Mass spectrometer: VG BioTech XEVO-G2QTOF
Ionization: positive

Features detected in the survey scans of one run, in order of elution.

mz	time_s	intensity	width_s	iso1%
145.954	842	2.0e2	7	-
153.124	842	1.3e2	5	-
89.940	843	1.6e2	2	-
263.862	843	1.3e2	3	-
241.885	843	1.6e2	3	-
142.957	844	2.5e2	3	-
154.990	844	1.5e2	3	-
187.965	845	1.4e2	5	-
97.969	845	3.1e2	14	-
142.967	845	1.5e2	5	-
235.870	845	1.4e2	4	-
130.008	845	1.6e2	4	-
149.931	847	1.7e2	3	-
171.991	847	1.4e2	4	-
186.989	847	1.2e2	3	-
164.947	848	1.8e2	3	-
263.864	848	1.7e2	3	-
106.992	848	1.5e2	2	-
128.970	848	1.5e2	3	-
142.961	848	3.7e2	9	-
182.959	848	1.3e2	2	-
139.961	848	3.9e2	2	-
145.932	848	2.6e2	2	-
258.885	848	1.7e2	5	-
143.956	849	1.8e2	3	-
161.968	849	1.3e2	4	-
184.989	850	1.4e2	5	-
154.966	850	2.4e2	4	-
184.984	850	2.8e2	4	-
96.963	850	1.5e2	2	-
146.939	850	2.9e2	3	-
97.972	850	1.2e2	3	-
235.870	852	1.4e2	3	-
130.011	852	1.6e2	2	-
156.964	852	1.7e2	4	-
171.995	852	1.3e2	2	-
130.007	853	2.4e2	8	-
187.961	854	1.3e2	7	-
102.012	854	1.3e2	5	-
139.965	855	1.7e2	4	-
139.960	856	2.6e2	3	-
106.992	856	1.2e2	5	-
186.980	856	1.2e2	5	-
182.962	856	2.3e2	4	-
142.964	856	1.5e2	5	-
159.966	857	6.2e2	8	6
113.961	857	5.7e2	4	-
96.964	857	1.5e2	5	-
171.993	857	1.7e2	1	-
241.883	857	1.4e2	3	-
157.999	857	2.8e2	3	-
100.931	857	1.4e2	3	-
182.979	858	1.6e2	4	-
184.987	858	2.7e2	3	-
158.003	858	3.7e2	7	-
107.952	858	2.5e2	3	-
133.949	858	1.6e2	2	-
263.872	859	1.3e2	3	-
131.932	859	1.2e2	3	-
142.960	860	3.2e2	7	-
184.984	860	3.1e2	8	-
107.950	860	3.6e2	4	-
184.965	861	1.4e2	2	-
89.941	861	1.2e2	4	-
136.953	862	2.1e2	2	-
96.961	862	2.6e2	6	-
156.965	862	2.1e2	2	-
146.938	863	2.5e2	8	-
182.961	863	2.1e2	5	-
96.957	863	1.6e2	7	-
159.964	864	2.7e2	6	-
97.970	866	2.9e2	7	-
171.991	866	1.4e2	4	-
145.929	866	3.3e2	13	-
184.987	866	2.0e2	2	-
187.956	866	1.9e2	4	-
117.934	867	4.3e2	19	-
161.970	867	1.4e2	2	-
106.991	867	1.2e2	3	-
89.941	868	1.2e2	5	-
97.963	868	1.5e2	3	-
130.005	869	2.0e2	2	-
142.957	869	2.4e2	2	-
112.954	869	1.7e2	6	-
223.064	869	1.6e2	4	-
171.994	870	1.3e2	2	-
164.948	870	1.2e2	2	-
182.983	871	3.7e2	5	-
139.962	871	3.2e2	6	-
143.960	871	3.3e2	2	-
130.008	871	2.4e2	5	-
136.952	871	1.3e2	5	-
96.960	872	2.6e2	10	-
281.052	872	1.4e2	4	-
184.987	872	1.7e2	1	-
186.982	872	1.4e2	3	-
145.951	872	1.4e2	2	-
107.954	872	1.5e2	6	-
154.967	872	1.3e2	3	-
156.968	873	1.6e2	6	-
159.968	875	5.0e2	6	-
182.985	875	4.5e2	7	-
145.958	875	1.4e2	4	-
184.962	875	1.3e2	4	-
133.947	875	1.2e2	3	-
143.957	875	3.6e2	15	-
142.955	876	1.8e2	4	-
184.984	876	2.4e2	6	-
145.926	877	2.8e2	4	-
171.993	877	1.5e2	4	-
129.951	878	1.3e2	2	-
130.011	878	1.2e2	2	-
182.960	879	2.4e2	5	-
263.869	879	1.2e2	1	-
161.966	880	1.9e2	2	-
145.953	880	1.6e2	5	-
143.960	880	3.7e2	3	-
146.939	881	2.1e2	6	-
107.953	881	2.0e2	5	-
131.968	881	1.3e2	4	-
146.936	882	1.6e2	4	-
164.948	882	1.3e2	3	-
97.968	883	4.2e2	6	-
112.955	883	1.2e2	3	-
145.930	884	3.2e2	5	-
147.930	884	1.5e2	9	-
182.964	884	1.4e2	5	-
171.991	884	1.3e2	1	-
161.970	884	1.4e2	4	-
107.949	885	2.4e2	7	-
186.951	885	5.0e2	3	-
89.940	885	1.5e2	2	-
139.965	886	2.5e2	6	-
187.961	887	1.9e2	3	-
145.952	887	1.5e2	7	-
126.954	887	1.4e2	3	-
136.951	888	1.6e2	2	-
142.963	888	3.7e2	2	-
130.007	889	1.9e2	10	-
140.995	889	1.3e2	2	-
107.955	889	1.3e2	3	-
100.931	889	1.2e2	2	-
169.978	889	1.4e2	3	-
184.986	890	2.1e2	4	-
107.948	890	2.0e2	2	-
161.967	891	1.2e2	5	-
147.932	891	1.5e2	4	-
117.937	893	2.9e2	2	-
187.958	893	1.6e2	4	-
182.960	893	1.5e2	1	-
117.934	893	3.7e2	9	-
146.934	893	1.9e2	3	-
136.953	894	1.9e2	2	-
147.929	895	2.0e2	1	-
156.968	895	2.0e2	5	-
154.964	895	1.4e2	2	-
117.931	896	2.9e2	1	-
199.989	896	1.4e2	2	-
106.991	896	1.4e2	2	-
130.005	896	1.6e2	2	-
158.005	897	3.5e2	3	-
145.931	897	3.8e2	3	-
159.971	897	1.8e2	2	-
161.967	897	1.7e2	2	-
144.957	897	1.4e2	2	-
130.009	898	1.8e2	2	-
